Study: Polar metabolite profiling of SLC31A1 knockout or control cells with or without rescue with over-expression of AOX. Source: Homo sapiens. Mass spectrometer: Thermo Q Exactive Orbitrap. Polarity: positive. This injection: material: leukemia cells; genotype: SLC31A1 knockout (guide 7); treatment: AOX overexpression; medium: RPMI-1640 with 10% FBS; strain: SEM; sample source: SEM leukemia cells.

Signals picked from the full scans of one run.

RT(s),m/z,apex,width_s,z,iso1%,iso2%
694,590.088,8.4e4,14,-,-,-
694,495.094,7.7e4,18,-,-,-
694,341.058,4.8e4,9,-,-,-
694,344.058,4.3e4,18,-,-,-
694,259.092,3.9e4,14,-,-,-
695,409.096,2.5e5,60,-,-,-
695,613.154,2.4e5,15,1,26,-
695,449.089,9.2e4,75,-,-,-
695,475.083,7.0e4,41,-,-,-
695,616.158,6.5e4,14,-,-,-
695,603.140,4.3e4,47,-,-,-
695,540.132,4.2e4,34,-,-,-
695,485.126,3.1e4,21,-,-,-
695,229.082,2.6e4,9,-,-,-
695,557.125,2.5e4,11,-,-,-
697,454.096,2.3e5,12,-,-,-
697,369.053,9.9e4,29,-,-,-
697,343.065,6.9e4,17,-,-,-
697,987.908,3.4e4,23,-,-,-
699,445.096,8.2e4,58,-,-,-
699,830.588,5.2e4,47,-,-,-
699,641.145,3.8e4,9,-,-,-
699,347.062,3.5e4,18,-,-,-
699,460.203,2.5e4,11,-,-,-
699,308.090,2.5e4,21,-,-,-
700,215.081,5.0e4,9,-,-,-
700,823.758,4.8e4,31,-,-,-
700,142.939,3.6e4,6,-,-,-
700,227.183,2.6e4,26,-,-,-
702,411.112,2.7e5,23,1,12,-
702,263.087,2.2e5,17,-,-,-
702,486.108,1.6e5,14,1,20,-
702,249.072,1.4e5,12,-,-,-
702,340.123,1.2e5,14,-,-,-
702,277.055,1.0e5,17,-,-,-
702,245.077,9.2e4,17,-,-,-
702,332.974,3.9e4,17,-,-,-
702,425.092,3.9e4,70,-,-,-
702,491.063,3.8e4,15,-,-,-
702,823.925,3.6e4,20,-,-,-
702,830.337,3.4e4,15,3,142,-
703,312.092,2.5e5,17,1,11,-
703,183.029,1.1e5,17,-,-,-
703,706.221,8.0e4,40,-,-,-
703,410.101,4.1e4,38,-,-,-
703,384.112,2.6e4,20,-,-,-
703,133.069,2.6e4,26,-,-,-
705,384.076,4.0e5,18,1,15,-
705,547.973,1.3e5,17,1,25,-
705,506.959,1.2e5,17,-,-,-
705,389.032,9.5e4,29,-,-,-
705,532.132,7.9e4,18,-,-,-
705,97.029,6.4e4,18,-,-,-
705,427.107,6.4e4,67,-,-,-
705,199.108,4.4e4,74,-,-,-
705,97.027,4.2e4,29,-,-,-
705,280.066,4.0e4,12,-,-,-
705,152.053,3.3e4,15,-,-,-
705,397.097,3.1e4,43,-,-,-
705,333.021,2.6e4,8,-,-,-
706,152.056,3.4e5,20,-,-,-
706,356.081,2.6e5,46,-,-,-
706,157.170,1.3e5,123,-,-,-
706,190.050,6.6e4,465,-,-,-
706,507.026,4.7e4,12,-,-,-
706,514.121,3.5e4,21,-,-,-
706,477.099,3.3e4,25,-,-,-
706,487.995,3.3e4,8,-,-,-
706,190.082,2.6e4,21,-,-,-
708,466.012,3.2e5,18,-,-,-
708,165.106,9.3e4,48,-,-,-
708,337.076,6.6e4,95,-,-,-
708,250.988,5.7e4,381,-,-,-
708,506.943,5.5e4,18,-,-,-
708,887.050,5.2e4,9,-,-,-
708,301.066,4.9e4,58,-,-,-
708,522.009,4.6e4,18,-,-,-
708,994.304,3.3e4,41,-,-,-
708,132.102,3.0e4,80,-,-,-
708,209.045,2.7e4,72,-,-,-
709,310.008,8.8e4,12,-,-,-
709,401.102,8.3e4,15,-,-,-
709,516.120,7.2e4,97,-,-,-
709,302.050,6.2e4,40,-,-,-
709,176.995,5.5e4,11,-,-,-
709,523.971,4.7e4,17,-,-,-
709,258.110,3.6e4,44,-,-,-
709,370.077,3.5e4,35,-,-,-
709,906.096,3.0e4,9,-,-,-
709,305.060,3.0e4,6,-,-,-
711,828.754,9.5e4,17,-,-,-
711,827.751,6.0e4,31,-,-,-
711,292.982,4.5e4,9,-,-,-
711,481.987,3.5e4,12,-,-,-
711,905.913,3.3e4,23,-,-,-
711,405.063,3.2e4,35,-,-,-
711,110.060,2.8e4,29,-,-,-
712,709.786,1.9e5,44,-,-,-
712,993.502,1.2e5,41,-,-,-
712,370.097,1.1e5,18,-,-,-
